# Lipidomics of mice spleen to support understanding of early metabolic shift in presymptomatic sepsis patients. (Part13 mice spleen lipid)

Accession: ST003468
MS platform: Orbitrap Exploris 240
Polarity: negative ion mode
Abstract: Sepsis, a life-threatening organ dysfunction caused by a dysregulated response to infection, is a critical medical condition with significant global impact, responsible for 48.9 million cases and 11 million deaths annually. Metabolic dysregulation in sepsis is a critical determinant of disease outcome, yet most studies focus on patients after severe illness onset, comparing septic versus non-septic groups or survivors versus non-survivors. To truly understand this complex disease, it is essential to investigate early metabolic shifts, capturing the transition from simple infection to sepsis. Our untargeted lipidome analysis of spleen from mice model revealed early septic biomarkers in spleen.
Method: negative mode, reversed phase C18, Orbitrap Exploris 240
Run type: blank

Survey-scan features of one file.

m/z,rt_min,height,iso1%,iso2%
544.185,9.53,2.4e4,-,-
247.983,9.53,2.3e4,-,-
254.917,9.54,2.4e4,-,-
462.116,9.54,2.3e4,-,-
254.924,9.55,2.4e4,-,-
248.849,9.55,2.3e4,-,-
221.852,9.55,2.3e4,-,-
441.892,9.56,2.9e4,-,-
758.764,9.56,2.5e4,-,-
443.831,9.56,2.3e4,-,-
227.796,9.57,4.4e4,-,-
262.857,9.57,2.8e4,-,-
315.075,9.58,2.8e4,-,-
299.919,9.58,2.6e4,-,-
587.978,9.58,2.3e4,-,-
603.810,9.59,2.8e4,-,-
521.846,9.59,2.6e4,-,-
390.873,9.60,2.3e4,-,-
748.743,9.61,2.5e4,-,-
500.141,9.61,2.4e4,-,-
626.253,9.63,3.0e4,-,-
244.849,9.63,2.6e4,-,-
370.886,9.63,2.5e4,-,-
462.879,9.63,2.5e4,-,-
689.777,9.63,2.4e4,-,-
589.833,9.63,2.3e4,-,-
309.895,9.64,3.2e4,-,-
577.084,9.64,2.8e4,-,-
289.938,9.65,4.1e4,-,-
836.779,9.65,3.3e4,-,-
686.771,9.65,2.7e4,-,-
241.883,9.65,2.6e4,-,-
238.932,9.65,2.5e4,-,-
320.875,9.65,2.5e4,-,-
281.854,9.67,2.7e4,-,-
305.215,9.67,2.6e4,-,-
436.816,9.67,2.5e4,-,-
816.730,9.67,2.3e4,-,-
564.147,9.68,2.6e4,-,-
258.819,9.69,3.1e4,-,-
277.821,9.69,2.5e4,-,-
302.899,9.69,2.4e4,-,-
528.863,9.70,3.2e4,-,-
655.159,9.70,2.9e4,-,-
564.829,9.70,2.8e4,-,-
780.763,9.70,2.5e4,-,-
804.197,9.70,2.3e4,-,-
450.845,9.71,2.4e4,-,-
755.760,9.74,3.1e4,-,-
805.196,9.74,2.4e4,-,-
331.979,9.75,2.7e4,-,-
696.794,9.76,3.4e4,-,-
441.891,9.76,3.0e4,-,-
247.840,9.76,2.9e4,-,-
569.846,9.76,2.6e4,-,-
224.028,9.77,3.1e4,-,-
504.804,9.77,2.4e4,-,-
500.844,9.78,2.5e4,-,-
432.857,9.78,2.4e4,-,-
223.899,9.79,3.3e4,-,-
393.172,9.79,2.3e4,-,-
564.148,9.80,2.8e4,-,-
566.774,9.80,2.7e4,-,-
234.912,9.80,2.6e4,-,-
514.833,9.81,3.1e4,-,-
293.884,9.81,2.5e4,-,-
508.816,9.81,2.4e4,-,-
284.899,9.81,2.4e4,-,-
458.861,9.82,2.9e4,-,-
227.932,9.82,2.6e4,-,-
221.850,9.82,2.5e4,-,-
560.885,9.84,2.6e4,-,-
315.075,9.84,2.3e4,-,-
712.838,9.85,2.9e4,-,-
254.917,9.85,2.5e4,-,-
589.833,9.86,2.8e4,-,-
305.900,9.86,2.6e4,-,-
544.184,9.87,2.9e4,-,-
367.906,9.87,2.5e4,-,-
201.822,9.87,2.4e4,-,-
634.821,9.87,2.4e4,-,-
307.856,9.87,2.4e4,-,-
236.759,9.88,2.4e4,-,-
562.817,9.88,2.4e4,-,-
262.857,9.88,2.3e4,-,-
565.281,9.89,2.5e4,-,-
454.135,9.89,2.3e4,-,-
229.881,9.89,2.3e4,-,-
441.892,9.90,2.4e4,-,-
503.066,9.91,2.7e4,-,-
635.760,9.91,2.4e4,-,-
227.495,9.93,2.8e4,-,-
521.991,9.93,2.4e4,-,-
462.879,9.94,3.1e4,-,-
626.253,9.94,3.0e4,-,-
619.224,9.94,2.9e4,-,-
693.790,9.94,2.4e4,-,-
634.762,9.95,2.5e4,-,-
748.744,9.96,2.9e4,-,-
253.773,9.97,2.9e4,-,-
479.800,9.97,2.9e4,-,-
585.820,9.97,2.5e4,-,-
328.880,9.97,2.5e4,-,-
712.838,9.97,2.5e4,-,-
525.866,9.98,3.3e4,-,-
450.845,9.98,2.5e4,-,-
563.832,9.99,2.7e4,-,-
443.831,9.99,2.7e4,-,-
560.885,9.99,2.6e4,-,-
280.905,9.99,2.5e4,-,-
500.141,9.99,2.3e4,-,-
712.772,10.00,3.0e4,-,-
755.759,10.00,2.9e4,-,-
687.774,10.01,4.2e4,-,-
515.115,10.01,2.5e4,-,-
566.835,10.05,4.8e4,-,-
208.936,10.05,2.6e4,-,-
390.873,10.05,2.3e4,-,-
227.796,10.06,2.7e4,-,-
634.761,10.06,2.5e4,-,-
298.156,10.07,2.5e4,-,-
405.863,10.07,2.4e4,-,-
210.884,10.07,2.3e4,-,-
594.123,10.08,2.8e4,-,-
804.198,10.10,3.1e4,-,-
308.935,10.10,3.0e4,-,-
234.761,10.11,5.3e4,-,-
596.010,10.11,2.6e4,-,-
212.947,10.11,2.3e4,-,-
240.059,10.12,3.4e4,-,-
379.156,10.12,3.1e4,-,-
731.176,10.12,2.9e4,-,-
342.824,10.12,2.3e4,-,-
712.838,10.14,2.6e4,-,-
988.047,10.14,2.5e4,-,-
238.871,10.14,2.4e4,-,-
326.946,10.14,2.4e4,-,-
233.931,10.14,2.3e4,-,-
617.226,10.15,3.1e4,-,-
573.789,10.15,2.9e4,-,-
460.875,10.16,2.5e4,-,-
462.879,10.19,3.0e4,-,-
569.846,10.19,2.8e4,-,-
514.833,10.19,2.8e4,-,-
594.123,10.20,3.0e4,-,-
508.816,10.20,3.0e4,-,-
790.781,10.20,2.6e4,-,-
458.861,10.20,2.5e4,-,-
506.132,10.20,2.5e4,-,-
634.761,10.20,2.3e4,-,-
274.960,10.21,3.8e4,-,-
281.854,10.21,2.3e4,-,-
503.065,10.23,2.7e4,-,-
246.965,10.23,2.3e4,-,-
660.825,10.24,4.2e4,-,-
631.818,10.24,3.1e4,-,-
436.877,10.24,2.6e4,-,-
371.840,10.24,2.5e4,-,-
281.950,10.24,2.3e4,-,-
284.899,10.26,2.5e4,-,-
441.892,10.26,2.4e4,-,-
515.115,10.27,3.0e4,-,-
309.174,10.27,2.6e4,-,-
227.494,10.27,2.6e4,-,-
655.159,10.27,2.4e4,-,-
748.744,10.28,2.6e4,-,-
731.176,10.28,2.3e4,-,-
634.761,10.29,2.8e4,-,-
680.756,10.29,2.6e4,-,-
521.991,10.30,2.8e4,-,-
634.822,10.30,2.7e4,-,-
212.911,10.31,5.7e4,-,-
589.833,10.31,2.7e4,-,-
491.830,10.31,2.5e4,-,-
696.793,10.32,2.8e4,-,-
308.936,10.32,2.7e4,-,-
596.009,10.33,3.1e4,-,-
280.905,10.33,2.5e4,-,-
248.850,10.33,2.4e4,-,-
326.904,10.34,3.1e4,-,-
238.858,10.34,2.3e4,-,-
560.819,10.35,3.9e4,-,-
411.881,10.35,2.6e4,-,-
686.773,10.39,3.2e4,-,-
712.774,10.39,2.8e4,-,-
436.877,10.40,2.6e4,-,-
731.177,10.42,2.5e4,-,-
505.802,10.43,3.3e4,-,-
577.085,10.43,2.7e4,-,-
223.848,10.44,2.8e4,-,-
208.936,10.45,2.5e4,-,-
211.949,10.45,2.3e4,-,-
621.788,10.45,2.3e4,-,-
616.839,10.45,2.3e4,-,-
253.773,10.48,3.3e4,-,-
393.172,10.48,2.5e4,-,-
390.873,10.49,2.6e4,-,-
743.139,10.50,3.0e4,65,-
515.115,10.50,2.7e4,-,-
506.132,10.50,2.6e4,-,-
